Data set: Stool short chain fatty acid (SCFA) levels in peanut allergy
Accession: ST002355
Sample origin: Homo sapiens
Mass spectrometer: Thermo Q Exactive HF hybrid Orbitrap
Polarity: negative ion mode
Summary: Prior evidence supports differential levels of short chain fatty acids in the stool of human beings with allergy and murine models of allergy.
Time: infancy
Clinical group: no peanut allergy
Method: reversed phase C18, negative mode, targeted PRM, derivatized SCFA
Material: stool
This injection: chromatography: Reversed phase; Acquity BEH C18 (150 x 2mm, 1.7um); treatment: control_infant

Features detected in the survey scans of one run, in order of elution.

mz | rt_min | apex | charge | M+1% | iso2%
157.8716 | 8.16 | 8.6e3 | - | - | -
200.9328 | 8.16 | 8.1e3 | - | - | -
368.0535 | 8.16 | 7.4e3 | - | - | -
398.8869 | 8.16 | 4.9e3 | - | - | -
327.9740 | 8.16 | 1.5e4 | - | - | -
234.7611 | 8.16 | 1.0e4 | - | - | -
376.9037 | 8.16 | 6.7e3 | - | - | -
180.8125 | 8.16 | 6.4e3 | - | - | -
214.1070 | 8.16 | 6.2e3 | - | - | -
240.9286 | 8.17 | 2.5e4 | - | - | -
230.7660 | 8.17 | 1.2e4 | - | - | -
264.0626 | 8.17 | 2.6e4 | - | - | -
250.8875 | 8.17 | 9.5e3 | - | - | -
469.9131 | 8.17 | 7.6e3 | - | - | -
430.9285 | 8.17 | 6.7e3 | - | - | -
173.0812 | 8.18 | 1.4e4 | - | - | -
349.9722 | 8.18 | 1.9e4 | - | - | -
343.8672 | 8.18 | 1.5e4 | - | - | -
442.8942 | 8.18 | 1.5e4 | - | - | -
272.8990 | 8.18 | 1.5e4 | - | - | -
402.0125 | 8.18 | 1.3e4 | - | - | -
196.9213 | 8.18 | 1.0e4 | - | - | -
185.0813 | 8.18 | 7.3e3 | - | - | -
182.1007 | 8.18 | 2.7e4 | - | - | -
165.0549 | 8.18 | 1.5e4 | - | - | -
172.0972 | 8.18 | 1.5e4 | - | - | -
176.8165 | 8.18 | 1.3e4 | - | - | -
235.9901 | 8.18 | 1.2e4 | - | - | -
214.8790 | 8.18 | 9.8e3 | - | - | -
395.0200 | 8.19 | 2.7e4 | - | - | -
152.0456 | 8.19 | 2.2e4 | - | - | -
427.9884 | 8.19 | 1.8e4 | - | - | -
197.9397 | 8.19 | 1.6e4 | - | - | -
400.0144 | 8.19 | 2.5e4 | - | - | -
335.0330 | 8.19 | 2.4e4 | - | - | -
368.0344 | 8.19 | 1.7e4 | - | - | -
333.8983 | 8.19 | 1.7e4 | - | - | -
436.0219 | 8.19 | 1.5e4 | - | - | -
264.0782 | 8.19 | 1.5e4 | - | - | -
400.9094 | 8.19 | 1.5e4 | - | - | -
452.2177 | 8.19 | 1.3e4 | - | - | -
199.9207 | 8.19 | 1.2e4 | - | - | -
325.0323 | 8.19 | 1.2e4 | - | - | -
394.8913 | 8.19 | 9.1e3 | - | - | -
313.1236 | 8.20 | 1.9e4 | - | - | -
301.1234 | 8.20 | 1.9e4 | - | - | -
361.9981 | 8.20 | 1.6e4 | - | - | -
351.9693 | 8.20 | 1.4e4 | - | - | -
185.9154 | 8.20 | 1.4e4 | - | - | -
222.6880 | 8.20 | 1.4e4 | - | - | -
338.0939 | 8.20 | 1.3e4 | - | - | -
174.9963 | 8.20 | 1.1e4 | - | - | -
209.1119 | 8.20 | 2.3e4 | - | - | -
317.0036 | 8.20 | 2.2e4 | - | - | -
334.0252 | 8.20 | 1.9e4 | - | - | -
366.0353 | 8.20 | 1.7e4 | - | - | -
317.9513 | 8.20 | 1.6e4 | - | - | -
420.0127 | 8.20 | 1.5e4 | - | - | -
307.0315 | 8.20 | 1.4e4 | - | - | -
227.5649 | 8.20 | 1.3e4 | - | - | -
296.8903 | 8.20 | 9.0e3 | - | - | -
357.1863 | 8.21 | 2.1e4 | - | - | -
176.9514 | 8.21 | 1.2e4 | - | - | -
361.0825 | 8.21 | 1.1e4 | - | - | -
196.9407 | 8.21 | 1.0e4 | - | - | -
338.9913 | 8.21 | 1.8e4 | - | - | -
259.0685 | 8.22 | 2.1e4 | - | - | -
162.8926 | 8.22 | 1.7e4 | - | - | -
172.0972 | 8.22 | 7.9e3 | - | - | -
471.0883 | 8.23 | 1.9e4 | - | - | -
324.9987 | 8.23 | 1.6e4 | - | - | -
288.9005 | 8.23 | 1.1e4 | - | - | -
464.8787 | 8.23 | 1.0e4 | - | - | -
290.0759 | 8.24 | 1.9e4 | - | - | -
220.9657 | 8.24 | 1.4e4 | - | - | -
197.9397 | 8.24 | 1.2e4 | - | - | -
157.8710 | 8.24 | 1.1e4 | - | - | -
154.9177 | 8.24 | 1.1e4 | - | - | -
250.9646 | 8.24 | 1.0e4 | - | - | -
246.9651 | 8.24 | 9.8e3 | - | - | -
286.9122 | 8.24 | 7.8e3 | - | - | -
307.8907 | 8.24 | 1.5e4 | - | - | -
154.9273 | 8.24 | 1.3e4 | - | - | -
287.9057 | 8.24 | 1.1e4 | - | - | -
170.9847 | 8.24 | 8.9e3 | - | - | -
185.0812 | 8.24 | 7.3e3 | - | - | -
313.1236 | 8.24 | 5.6e3 | - | - | -
318.9790 | 8.24 | 2.2e4 | - | - | -
300.9319 | 8.24 | 1.2e4 | - | - | -
180.8125 | 8.24 | 5.9e3 | - | - | -
458.1434 | 8.25 | 2.5e4 | - | - | -
320.9768 | 8.25 | 1.6e4 | - | - | -
185.0425 | 8.25 | 5.4e3 | - | - | -
330.1097 | 8.25 | 1.8e4 | - | - | -
182.9879 | 8.25 | 8.5e3 | - | - | -
200.9190 | 8.25 | 7.7e3 | - | - | -
438.8741 | 8.25 | 5.3e3 | - | - | -
250.1449 | 8.26 | 7.3e3 | - | - | -
337.8890 | 8.26 | 4.9e3 | - | - | -
181.9370 | 8.26 | 4.5e3 | - | - | -
160.8918 | 8.26 | 7.3e3 | - | - | -
297.9007 | 8.26 | 7.1e3 | - | - | -
440.8895 | 8.26 | 6.7e3 | - | - | -
176.9223 | 8.26 | 5.5e3 | - | - | -
179.0343 | 8.26 | 5.4e3 | - | - | -
350.8585 | 8.26 | 5.4e3 | - | - | -
242.8744 | 8.26 | 4.5e3 | - | - | -
488.1539 | 8.27 | 2.7e4 | 1 | 20 | -
199.9208 | 8.27 | 1.5e4 | - | - | -
176.8166 | 8.27 | 1.2e4 | - | - | -
229.8740 | 8.27 | 9.2e3 | - | - | -
159.8930 | 8.27 | 7.4e3 | - | - | -
234.9340 | 8.27 | 7.2e3 | - | - | -
188.8870 | 8.27 | 4.9e3 | - | - | -
207.9834 | 8.27 | 4.1e3 | - | - | -
180.0408 | 8.27 | 6.0e3 | - | - | -
188.9325 | 8.27 | 6.0e3 | - | - | -
322.8932 | 8.27 | 4.8e3 | - | - | -
261.9198 | 8.28 | 4.4e3 | - | - | -
174.0013 | 8.28 | 4.3e3 | - | - | -
196.9464 | 8.28 | 1.3e4 | - | - | -
233.9465 | 8.28 | 8.4e3 | - | - | -
264.9094 | 8.28 | 4.5e3 | - | - | -
399.9200 | 8.29 | 9.9e3 | - | - | -
292.9090 | 8.29 | 6.6e3 | - | - | -
355.8936 | 8.29 | 3.9e3 | - | - | -
247.9237 | 8.29 | 1.3e4 | - | - | -
325.9012 | 8.29 | 1.0e4 | - | - | -
292.9869 | 8.29 | 5.4e3 | - | - | -
156.9244 | 8.29 | 4.3e3 | - | - | -
395.9615 | 8.29 | 4.0e3 | - | - | -
226.9178 | 8.29 | 7.6e3 | - | - | -
323.1635 | 8.29 | 6.2e3 | - | - | -
154.9227 | 8.30 | 1.2e4 | - | - | -
174.9141 | 8.30 | 7.3e3 | - | - | -
261.8925 | 8.30 | 5.8e3 | - | - | -
207.8777 | 8.30 | 4.9e3 | - | - | -
187.9338 | 8.30 | 4.8e3 | - | - | -
204.9365 | 8.30 | 4.5e3 | - | - | -
159.8685 | 8.30 | 4.2e3 | - | - | -
379.9221 | 8.30 | 4.1e3 | - | - | -
275.9062 | 8.31 | 6.5e3 | - | - | -
320.9037 | 8.31 | 6.1e3 | - | - | -
160.9346 | 8.31 | 5.5e3 | - | - | -
487.2375 | 8.31 | 7.1e3 | - | - | -
268.9072 | 8.31 | 3.9e3 | - | - | -
363.8696 | 8.32 | 4.6e3 | - | - | -
198.0788 | 8.32 | 4.3e3 | - | - | -
225.1678 | 8.32 | 9.6e3 | - | - | -
183.9125 | 8.32 | 5.5e3 | - | - | -
214.1072 | 8.32 | 5.4e3 | - | - | -
180.9291 | 8.33 | 4.7e3 | - | - | -
228.1603 | 8.33 | 1.6e4 | - | - | -
253.9551 | 8.33 | 1.6e4 | - | - | -
293.8850 | 8.33 | 1.1e4 | - | - | -
157.8715 | 8.33 | 7.9e3 | - | - | -
321.9037 | 8.33 | 7.6e3 | - | - | -
181.0160 | 8.33 | 5.4e3 | - | - | -
297.1167 | 8.33 | 4.6e3 | - | - | -
379.8210 | 8.33 | 4.1e3 | - | - | -
299.0265 | 8.33 | 2.5e4 | - | - | -
272.8990 | 8.33 | 1.1e4 | - | - | -
235.9909 | 8.33 | 9.7e3 | - | - | -
363.0428 | 8.33 | 9.6e3 | - | - | -
317.0370 | 8.33 | 4.5e3 | - | - | -
207.9841 | 8.33 | 4.4e3 | - | - | -
171.0267 | 8.34 | 4.1e3 | - | - | -
345.8644 | 8.34 | 4.3e3 | - | - | -
307.8561 | 8.35 | 4.8e3 | - | - | -
257.8192 | 8.35 | 4.8e3 | - | - | -
185.0061 | 8.35 | 4.6e3 | - | - | -
294.9149 | 8.35 | 4.1e3 | - | - | -
222.9154 | 8.35 | 5.6e3 | - | - | -
445.2004 | 8.35 | 5.2e3 | - | - | -
227.9665 | 8.36 | 8.4e3 | - | - | -
323.0572 | 8.36 | 6.4e3 | - | - | -
365.8893 | 8.36 | 5.2e3 | - | - | -
356.8880 | 8.36 | 4.4e3 | - | - | -
473.1065 | 8.36 | 2.1e4 | 1 | 28 | -
224.9990 | 8.36 | 1.2e4 | - | - | -
157.8714 | 8.36 | 6.3e3 | - | - | -
368.8898 | 8.37 | 1.2e4 | - | - | -
386.8626 | 8.37 | 5.6e3 | - | - | -
235.8616 | 8.38 | 1.0e4 | - | - | -
309.8797 | 8.38 | 7.4e3 | - | - | -
257.1395 | 8.38 | 5.7e3 | - | - | -
241.8919 | 8.39 | 1.4e4 | - | - | -
266.9240 | 8.39 | 1.0e4 | - | - | -
180.9293 | 8.39 | 5.5e3 | - | - | -
229.9370 | 8.39 | 5.6e3 | - | - | -
207.0659 | 8.39 | 4.5e3 | - | - | -
444.8913 | 8.39 | 4.1e3 | - | - | -
291.8652 | 8.39 | 4.1e3 | - | - | -
207.0507 | 8.39 | 4.0e3 | - | - | -
357.1380 | 8.40 | 1.8e4 | 1 | 26 | -
370.8867 | 8.40 | 6.7e3 | - | - | -
487.2376 | 8.40 | 4.9e3 | - | - | -
458.1435 | 8.40 | 2.6e4 | 1 | 20 | -
413.0886 | 8.40 | 4.7e3 | - | - | -
327.8594 | 8.40 | 4.2e3 | - | - | -
379.9221 | 8.41 | 4.0e3 | - | - | -
315.1915 | 8.42 | 1.3e4 | - | - | -
379.1935 | 8.42 | 1.2e4 | - | - | -
352.1746 | 8.42 | 1.1e4 | - | - | -
385.9762 | 8.42 | 9.1e3 | - | - | -
384.1855 | 8.42 | 8.2e3 | - | - | -
429.1846 | 8.42 | 4.7e3 | - | - | -
259.1552 | 8.42 | 4.9e3 | - | - | -
288.9532 | 8.42 | 4.6e3 | - | - | -
299.1494 | 8.42 | 3.9e3 | - | - | -
227.1286 | 8.42 | 3.9e3 | - | - | -
159.8859 | 8.43 | 4.1e3 | - | - | -
235.9896 | 8.43 | 1.0e4 | - | - | -
340.0787 | 8.43 | 7.0e3 | - | - | -
181.0156 | 8.43 | 5.1e3 | - | - | -
408.0663 | 8.43 | 3.9e3 | - | - | -
174.9963 | 8.44 | 7.3e3 | - | - | -
157.8715 | 8.44 | 7.1e3 | - | - | -
294.0735 | 8.44 | 5.1e3 | - | - | -
291.0738 | 8.44 | 4.4e3 | - | - | -
235.8638 | 8.44 | 4.2e3 | - | - | -
253.9036 | 8.44 | 3.9e3 | - | - | -
338.0997 | 8.44 | 2.4e4 | - | - | -
324.8823 | 8.44 | 5.0e3 | - | - | -
387.1148 | 8.44 | 4.5e3 | - | - | -
238.0468 | 8.44 | 4.1e3 | - | - | -
418.1140 | 8.45 | 7.1e3 | - | - | -
242.8746 | 8.45 | 5.4e3 | - | - | -
480.1124 | 8.45 | 1.3e4 | - | - | -
228.9938 | 8.45 | 6.6e3 | - | - | -
453.0935 | 8.46 | 2.6e4 | 1 | 20 | 32
219.9229 | 8.46 | 1.0e4 | - | - | -
226.9273 | 8.46 | 8.2e3 | - | - | -
154.8976 | 8.46 | 4.6e3 | - | - | -
388.1710 | 8.46 | 4.4e3 | - | - | -
388.8788 | 8.47 | 4.7e3 | - | - | -
221.9207 | 8.47 | 4.6e3 | - | - | -
180.9229 | 8.47 | 4.3e3 | - | - | -
157.8715 | 8.47 | 6.9e3 | - | - | -
243.1601 | 8.47 | 4.4e3 | - | - | -
411.1463 | 8.48 | 4.2e3 | - | - | -
391.8970 | 8.48 | 4.8e3 | - | - | -
352.0790 | 8.49 | 8.2e3 | - | - | -
160.9146 | 8.49 | 4.1e3 | - | - | -
487.2376 | 8.50 | 1.2e4 | 1 | 27 | -
223.2012 | 8.50 | 4.8e3 | - | - | -
327.1274 | 8.50 | 4.3e3 | - | - | -
265.8900 | 8.51 | 1.1e4 | - | - | -
235.9903 | 8.51 | 9.5e3 | - | - | -
443.0960 | 8.51 | 4.4e3 | - | - | -
196.9464 | 8.51 | 1.3e4 | - | - | -
156.8940 | 8.51 | 4.8e3 | - | - | -
229.0505 | 8.51 | 4.5e3 | - | - | -
489.8712 | 8.51 | 4.9e3 | - | - | -
287.9128 | 8.51 | 4.8e3 | - | - | -
424.1535 | 8.51 | 4.3e3 | - | - | -
310.1604 | 8.52 | 1.1e4 | - | - | -
309.8702 | 8.52 | 5.4e3 | - | - | -
171.8311 | 8.52 | 4.6e3 | - | - | -
430.9285 | 8.52 | 5.0e3 | - | - | -
181.9465 | 8.52 | 4.5e3 | - | - | -
307.1414 | 8.53 | 1.2e4 | - | - | -
421.1346 | 8.53 | 4.6e3 | - | - | -
369.8612 | 8.53 | 4.0e3 | - | - | -
286.9700 | 8.53 | 4.0e3 | - | - | -
157.8715 | 8.54 | 5.7e3 | - | - | -
209.8334 | 8.54 | 4.1e3 | - | - | -
241.8824 | 8.55 | 1.3e4 | - | - | -
174.9142 | 8.55 | 7.1e3 | - | - | -
190.9467 | 8.55 | 6.2e3 | - | - | -
255.1239 | 8.55 | 4.6e3 | - | - | -
342.9476 | 8.55 | 4.0e3 | - | - | -
301.9345 | 8.55 | 3.9e3 | - | - | -
366.1080 | 8.55 | 1.4e4 | - | - | -
154.9730 | 8.55 | 7.6e3 | - | - | -
390.8746 | 8.55 | 4.6e3 | - | - | -
252.1150 | 8.56 | 1.8e4 | - | - | -
298.1206 | 8.56 | 1.7e4 | - | - | -
420.8414 | 8.56 | 1.4e4 | - | - | -
169.8328 | 8.56 | 9.4e3 | - | - | -
157.8709 | 8.56 | 5.7e3 | - | - | -
331.1553 | 8.56 | 4.3e3 | - | - | -
315.1110 | 8.56 | 4.2e3 | - | - | -
174.0013 | 8.57 | 4.3e3 | - | - | -
171.8311 | 8.57 | 4.1e3 | - | - | -
154.9896 | 8.57 | 5.8e3 | - | - | -
205.8393 | 8.58 | 1.1e4 | - | - | -
243.1237 | 8.58 | 4.3e3 | - | - | -
167.8359 | 8.59 | 1.3e4 | - | - | -
390.9015 | 8.59 | 3.9e3 | - | - | -
213.1128 | 8.59 | 5.7e3 | - | - | -
255.8221 | 8.59 | 3.9e3 | - | - | -
174.9966 | 8.59 | 6.7e3 | - | - | -
297.1167 | 8.59 | 4.8e3 | - | - | -
235.9905 | 8.61 | 9.6e3 | - | - | -
488.0997 | 8.61 | 4.1e3 | - | - | -
247.0836 | 8.62 | 7.8e3 | - | - | -
181.0157 | 8.62 | 5.4e3 | - | - | -
342.8729 | 8.62 | 3.9e3 | - | - | -
380.2375 | 8.62 | 6.7e3 | - | - | -
365.8893 | 8.62 | 6.1e3 | - | - | -
361.0769 | 8.62 | 5.6e3 | - | - | -
429.8598 | 8.62 | 6.7e3 | - | - | -
339.9085 | 8.63 | 7.3e3 | - | - | -
293.0894 | 8.63 | 4.7e3 | - | - | -
235.8599 | 8.63 | 8.3e3 | - | - | -
437.8488 | 8.64 | 5.2e3 | - | - | -
181.9168 | 8.64 | 4.1e3 | - | - | -
336.0451 | 8.64 | 1.1e4 | - | - | -
298.1564 | 8.64 | 1.0e4 | - | - | -
291.8838 | 8.64 | 6.3e3 | - | - | -
314.8509 | 8.64 | 4.4e3 | - | - | -
447.2217 | 8.64 | 4.3e3 | - | - | -
294.0734 | 8.64 | 4.2e3 | - | - | -
462.8794 | 8.64 | 4.2e3 | - | - | -
320.8710 | 8.64 | 4.1e3 | - | - | -
313.1651 | 8.64 | 3.9e3 | - | - | -
290.0397 | 8.65 | 1.4e4 | - | - | -
282.9497 | 8.65 | 9.1e3 | - | - | -
178.0615 | 8.65 | 4.9e3 | - | - | -
223.2012 | 8.66 | 5.7e3 | - | - | -
295.8818 | 8.66 | 4.8e3 | - | - | -
252.0125 | 8.66 | 1.3e4 | - | - | -
157.8714 | 8.66 | 6.4e3 | - | - | -
487.9920 | 8.66 | 5.6e3 | - | - | -
287.9128 | 8.66 | 4.2e3 | - | - | -
491.0269 | 8.67 | 7.4e3 | - | - | -
456.1276 | 8.67 | 6.8e3 | - | - | -
481.0414 | 8.67 | 6.0e3 | - | - | -
486.0082 | 8.67 | 1.6e4 | - | - | -
378.1476 | 8.67 | 8.2e3 | - | - | -
424.0799 | 8.67 | 6.2e3 | - | - | -
485.0735 | 8.68 | 2.4e4 | 1 | 24 | 21
485.0831 | 8.68 | 2.0e4 | 1 | 23 | 25
495.0336 | 8.68 | 1.2e4 | - | - | -
389.1360 | 8.68 | 7.5e3 | - | - | -
385.0921 | 8.68 | 6.7e3 | - | - | -
483.0384 | 8.68 | 4.4e3 | - | - | -
472.0836 | 8.68 | 2.2e4 | - | - | -
489.0312 | 8.68 | 1.7e4 | - | - | -
477.0756 | 8.68 | 1.1e4 | - | - | -
494.0256 | 8.68 | 1.0e4 | - | - | -
324.8823 | 8.68 | 5.8e3 | - | - | -
373.1560 | 8.68 | 4.5e3 | - | - | -
488.9999 | 8.69 | 1.4e4 | - | - | -
499.0836 | 8.69 | 1.0e4 | - | - | -
486.0233 | 8.69 | 7.3e3 | - | - | -
471.0583 | 8.69 | 6.1e3 | - | - | -
214.8789 | 8.69 | 5.9e3 | - | - | -
452.1791 | 8.69 | 5.9e3 | - | - | -
346.1370 | 8.69 | 5.7e3 | - | - | -
311.8336 | 8.69 | 5.7e3 | - | - | -
497.0317 | 8.69 | 4.7e3 | - | - | -
212.1005 | 8.69 | 8.5e3 | - | - | -
154.9319 | 8.69 | 4.4e3 | - | - | -
162.9816 | 8.69 | 4.1e3 | - | - | -
257.1031 | 8.70 | 1.0e4 | - | - | -
329.1431 | 8.70 | 7.4e3 | - | - | -
171.0267 | 8.70 | 4.0e3 | - | - | -
234.0519 | 8.70 | 1.5e4 | - | - | -
267.9088 | 8.70 | 1.0e4 | - | - | -
417.9253 | 8.70 | 5.9e3 | - | - | -
342.9477 | 8.70 | 5.0e3 | - | - | -
299.1493 | 8.70 | 4.2e3 | - | - | -
230.7661 | 8.70 | 1.1e4 | - | - | -
234.7613 | 8.70 | 9.4e3 | - | - | -
304.9176 | 8.70 | 7.2e3 | - | - | -
241.1322 | 8.70 | 5.8e3 | - | - | -
325.0966 | 8.70 | 5.1e3 | - | - | -
198.0788 | 8.70 | 3.9e3 | - | - | -
184.8950 | 8.71 | 4.4e3 | - | - | -
180.9229 | 8.71 | 4.3e3 | - | - | -
219.9229 | 8.71 | 2.5e4 | - | - | -
232.7638 | 8.71 | 1.2e4 | - | - | -
221.9208 | 8.71 | 1.2e4 | - | - | -
157.8715 | 8.72 | 6.6e3 | - | - | -
174.9966 | 8.72 | 4.5e3 | - | - | -
337.8890 | 8.72 | 4.4e3 | - | - | -
341.1429 | 8.72 | 1.3e4 | 1 | 19 | -
352.0789 | 8.72 | 6.1e3 | - | - | -
286.9123 | 8.72 | 4.9e3 | - | - | -
312.0864 | 8.74 | 5.2e3 | - | - | -
198.0927 | 8.75 | 1.3e4 | - | - | -
332.9322 | 8.75 | 4.0e3 | - | - | -
279.0850 | 8.75 | 9.3e3 | - | - | -
209.8334 | 8.75 | 4.3e3 | - | - | -
217.1634 | 8.76 | 5.0e3 | - | - | -
174.9965 | 8.76 | 5.4e3 | - | - | -
181.0158 | 8.76 | 4.3e3 | - | - | -
488.0998 | 8.77 | 9.0e3 | - | - | -
365.8892 | 8.77 | 5.1e3 | - | - | -
219.9498 | 8.78 | 4.6e3 | - | - | -
196.9464 | 8.78 | 1.1e4 | - | - | -
237.8974 | 8.78 | 5.5e3 | - | - | -
301.9183 | 8.79 | 1.3e4 | - | - | -
356.1115 | 8.79 | 1.2e4 | - | - | -
343.8672 | 8.79 | 1.1e4 | - | - | -
157.8715 | 8.79 | 7.8e3 | - | - | -
150.9819 | 8.79 | 7.0e3 | - | - | -
365.8833 | 8.80 | 2.0e4 | - | - | -
